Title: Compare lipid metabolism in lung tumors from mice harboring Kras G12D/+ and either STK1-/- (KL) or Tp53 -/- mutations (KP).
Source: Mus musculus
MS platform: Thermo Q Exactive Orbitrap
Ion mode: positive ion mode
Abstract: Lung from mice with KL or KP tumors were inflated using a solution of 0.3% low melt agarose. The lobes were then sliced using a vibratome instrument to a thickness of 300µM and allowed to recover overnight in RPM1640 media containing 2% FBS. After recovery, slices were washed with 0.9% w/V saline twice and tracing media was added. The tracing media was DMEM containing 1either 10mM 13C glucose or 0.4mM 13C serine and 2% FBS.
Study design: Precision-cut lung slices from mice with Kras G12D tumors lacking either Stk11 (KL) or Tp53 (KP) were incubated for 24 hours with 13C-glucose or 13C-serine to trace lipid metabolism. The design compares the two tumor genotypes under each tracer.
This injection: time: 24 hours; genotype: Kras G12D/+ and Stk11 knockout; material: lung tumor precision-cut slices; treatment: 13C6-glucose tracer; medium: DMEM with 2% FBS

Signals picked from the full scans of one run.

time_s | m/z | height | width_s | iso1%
340 | 332.280 | 3.6e6 | 8 | 19
340 | 297.242 | 3.0e6 | 9 | 18
340 | 337.235 | 2.0e6 | 9 | 16
340 | 602.448 | 1.7e6 | 6 | 29
343 | 270.316 | 2.9e6 | 8 | 17
343 | 558.421 | 2.0e6 | 6 | 30
343 | 253.216 | 4.4e6 | 8 | 19
344 | 327.232 | 3.6e6 | 6 | 25
344 | 288.253 | 2.1e6 | 7 | 18
344 | 293.209 | 6.2e6 | 6 | 16
344 | 294.207 | 2.2e6 | 5 | 19
345 | 271.274 | 2.2e6 | 10 | 17
345 | 514.395 | 2.3e6 | 5 | 25
345 | 440.277 | 2.2e6 | 5 | 19
345 | 443.287 | 1.4e6 | 5 | 23
345 | 367.224 | 1.2e6 | 6 | 22
347 | 343.225 | 8.4e6 | 5 | 22
347 | 470.369 | 2.0e6 | 6 | 24
347 | 285.221 | 1.9e6 | 7 | 20
348 | 327.078 | 1.3e6 | 6 | 18
350 | 426.342 | 1.9e6 | 6 | 18
350 | 355.152 | 2.3e6 | 5 | 15
350 | 328.215 | 1.5e6 | 4 | 15
351 | 323.267 | 2.2e6 | 6 | 20
351 | 349.237 | 1.3e6 | 6 | 21
353 | 748.542 | 1.5e6 | 5 | 23
354 | 291.195 | 9.2e6 | 5 | 19
354 | 430.888 | 2.6e6 | 5 | 9
354 | 331.188 | 2.4e6 | 4 | 20
354 | 370.295 | 2.1e6 | 9 | 21
354 | 428.891 | 1.3e6 | 5 | 10
354 | 305.247 | 2.8e6 | 7 | 19
354 | 600.468 | 2.4e6 | 4 | 26
354 | 355.284 | 1.7e6 | 9 | -
354 | 382.316 | 1.5e6 | 6 | 13
354 | 329.247 | 1.3e6 | 6 | 28
355 | 616.177 | 2.6e6 | 9 | 34
355 | 275.258 | 1.0e7 | 5 | 16
355 | 292.285 | 4.3e6 | 5 | 17
355 | 556.442 | 3.9e6 | 5 | 28
355 | 377.197 | 3.5e6 | 5 | 20
355 | 297.240 | 2.5e6 | 4 | 14
355 | 399.179 | 1.7e6 | 5 | 19
355 | 636.399 | 1.2e6 | 5 | 30
356 | 355.215 | 6.7e6 | 5 | 17
356 | 704.515 | 2.5e6 | 5 | 35
356 | 372.241 | 1.8e6 | 5 | 15
356 | 439.246 | 1.6e6 | 5 | 22
356 | 468.390 | 1.1e7 | 5 | 25
356 | 285.290 | 7.6e6 | 13 | 18
356 | 512.416 | 6.7e6 | 5 | 29
356 | 304.300 | 6.3e6 | 8 | 23
356 | 548.346 | 2.9e6 | 5 | 24
356 | 592.373 | 1.6e6 | 5 | 27
356 | 285.243 | 1.4e6 | 6 | 18
357 | 336.311 | 1.3e7 | 5 | 21
357 | 424.363 | 1.2e7 | 5 | 22
357 | 416.268 | 8.8e6 | 5 | 18
357 | 504.320 | 8.5e6 | 5 | 25
357 | 421.223 | 6.7e6 | 5 | 19
357 | 385.292 | 1.6e6 | 5 | 19
357 | 399.241 | 1.6e6 | 5 | 22
357 | 407.337 | 1.6e6 | 5 | 24
357 | 473.345 | 1.5e6 | 5 | 29
357 | 443.205 | 1.5e6 | 5 | 19
357 | 341.266 | 1.5e6 | 4 | 20
357 | 321.263 | 1.3e6 | 6 | 16
357 | 460.294 | 1.3e7 | 5 | 23
357 | 380.337 | 1.1e7 | 5 | 22
357 | 363.310 | 7.3e6 | 5 | 22
357 | 465.249 | 3.8e6 | 5 | 21
357 | 660.489 | 3.2e6 | 5 | 35
357 | 429.319 | 3.0e6 | 5 | 22
359 | 311.258 | 5.0e6 | 6 | 21
360 | 616.463 | 3.5e6 | 5 | 29
360 | 437.374 | 2.4e6 | 5 | 29
361 | 277.237 | 1.7e6 | 6 | 15
361 | 269.248 | 1.8e6 | 5 | 21
362 | 496.267 | 2.6e6 | 7 | -
362 | 335.165 | 1.1e6 | 6 | 18
362 | 466.293 | 5.4e6 | 10 | 26
362 | 572.437 | 3.9e6 | 6 | 29
362 | 288.253 | 2.0e6 | 6 | 16
363 | 274.274 | 2.4e6 | 7 | 16
363 | 469.303 | 1.7e6 | 9 | 17
363 | 493.303 | 1.4e6 | 5 | 20
363 | 512.275 | 2.0e6 | 6 | 26
366 | 528.411 | 4.2e6 | 5 | 27
366 | 465.261 | 5.8e6 | 5 | 25
366 | 483.272 | 5.5e6 | 5 | 25
366 | 505.254 | 3.3e6 | 6 | 23
366 | 299.258 | 1.2e6 | 26 | -
367 | 307.263 | 3.5e6 | 5 | 21
367 | 447.251 | 2.8e6 | 5 | 22
367 | 304.290 | 1.2e6 | 6 | 19
368 | 546.309 | 2.5e6 | 5 | 23
369 | 484.385 | 4.1e6 | 5 | 25
370 | 489.299 | 3.2e6 | 6 | 20
371 | 355.224 | 1.5e6 | 5 | 18
372 | 331.263 | 3.1e6 | 5 | 21
372 | 417.336 | 4.4e6 | 5 | 27
372 | 440.358 | 4.1e6 | 5 | 19
372 | 289.154 | 2.5e6 | 5 | 14
372 | 421.232 | 1.7e6 | 4 | 21
372 | 533.337 | 1.3e6 | 4 | 25
373 | 509.287 | 4.3e6 | 5 | 24
373 | 531.270 | 3.0e6 | 4 | 24
373 | 491.277 | 1.4e6 | 5 | 27
373 | 337.274 | 1.3e7 | 5 | 22
373 | 340.284 | 1.6e6 | 5 | 17
373 | 383.204 | 1.4e6 | 5 | 20
373 | 259.154 | 1.2e6 | 5 | 13
374 | 579.293 | 6.4e6 | 5 | 28
374 | 385.274 | 6.0e6 | 5 | 27
374 | 361.274 | 5.3e6 | 5 | 25
374 | 361.222 | 4.7e6 | 5 | 21
374 | 597.303 | 3.3e6 | 4 | 28
374 | 606.303 | 3.3e6 | 5 | 25
374 | 667.285 | 2.5e6 | 5 | 33
374 | 557.287 | 2.5e6 | 4 | -
374 | 643.285 | 2.4e6 | 4 | 32
374 | 579.270 | 1.5e6 | 4 | 28
374 | 516.309 | 1.4e6 | 4 | 31
374 | 582.303 | 1.2e6 | 5 | 29
374 | 440.282 | 1.1e6 | 5 | 25
374 | 603.293 | 1.3e7 | 5 | 29
374 | 627.293 | 1.1e7 | 5 | 33
374 | 621.303 | 6.8e6 | 5 | 31
374 | 645.303 | 5.2e6 | 5 | 32
374 | 458.293 | 2.6e6 | 4 | 23
374 | 476.303 | 1.9e6 | 4 | 24
374 | 624.313 | 1.7e6 | 5 | 26
374 | 304.289 | 1.2e6 | 5 | -
375 | 313.143 | 1.9e6 | 6 | 22
375 | 630.303 | 1.5e6 | 5 | 34
376 | 570.283 | 8.9e6 | 6 | 31
376 | 522.283 | 4.3e6 | 6 | 24
376 | 396.332 | 3.0e6 | 5 | 22
376 | 718.531 | 1.4e6 | 5 | 36
376 | 495.318 | 1.2e6 | 6 | 19
376 | 546.283 | 1.1e7 | 6 | 30
377 | 479.345 | 6.4e6 | 6 | -
377 | 483.359 | 5.9e6 | 6 | 16
377 | 279.159 | 5.7e6 | 6 | 20
377 | 478.342 | 4.9e6 | 6 | -
377 | 477.338 | 4.2e6 | 6 | -
377 | 476.335 | 3.7e6 | 6 | -
377 | 485.365 | 2.5e6 | 6 | 8
377 | 474.328 | 2.4e6 | 6 | -
378 | 481.352 | 6.9e6 | 6 | 43
378 | 480.348 | 5.0e6 | 6 | -
378 | 475.331 | 2.5e6 | 6 | -
378 | 493.301 | 1.7e6 | 5 | 25
378 | 273.185 | 3.5e6 | 7 | 19
378 | 301.141 | 3.1e6 | 7 | 18
378 | 385.306 | 1.6e6 | 5 | 25
379 | 674.505 | 2.4e6 | 5 | 32
379 | 573.303 | 1.4e6 | 5 | 22
379 | 596.356 | 2.9e6 | 5 | 32
379 | 339.289 | 1.6e6 | 6 | 23
380 | 298.347 | 8.0e6 | 8 | 20
380 | 335.279 | 1.9e6 | 5 | 18
380 | 498.283 | 1.4e6 | 6 | -
381 | 491.277 | 1.4e7 | 5 | 29
381 | 497.297 | 1.6e6 | 5 | 20
381 | 539.277 | 1.1e7 | 5 | 31
381 | 557.287 | 8.6e6 | 5 | 31
381 | 473.266 | 6.4e6 | 5 | 24
381 | 515.277 | 6.0e6 | 5 | 28
381 | 533.288 | 4.7e6 | 5 | 28
381 | 531.269 | 3.8e6 | 6 | 26
381 | 610.371 | 3.3e6 | 5 | 28
381 | 579.269 | 3.0e6 | 6 | 32
381 | 515.307 | 1.6e6 | 5 | -
381 | 545.297 | 1.5e6 | 5 | 22
381 | 555.269 | 1.4e6 | 5 | 33
381 | 563.307 | 1.3e6 | 5 | -
381 | 352.306 | 1.2e6 | 6 | 18
382 | 630.479 | 2.9e6 | 5 | 37
382 | 521.266 | 1.3e6 | 5 | 26
382 | 426.261 | 1.3e6 | 4 | 23
382 | 741.646 | 1.7e6 | 5 | 47
383 | 393.309 | 5.9e6 | 5 | 22
384 | 480.308 | 2.1e6 | 9 | -
384 | 430.375 | 1.1e6 | 5 | 27
385 | 586.452 | 4.1e6 | 5 | 25
385 | 420.311 | 3.5e6 | 4 | 25
385 | 291.253 | 2.4e6 | 5 | 18
385 | 263.200 | 1.6e6 | 4 | 17
385 | 542.324 | 4.8e6 | 5 | 29
385 | 507.268 | 1.4e6 | 5 | 25
386 | 485.287 | 2.1e6 | 6 | 25
386 | 467.278 | 1.3e6 | 5 | -
386 | 527.356 | 1.2e6 | 9 | 27
387 | 493.300 | 4.2e6 | 7 | 26
387 | 416.337 | 3.4e6 | 7 | 18
387 | 478.341 | 1.3e7 | 6 | -
387 | 474.328 | 6.5e6 | 6 | -
387 | 485.365 | 6.5e6 | 6 | -
387 | 316.284 | 2.7e6 | 6 | 24
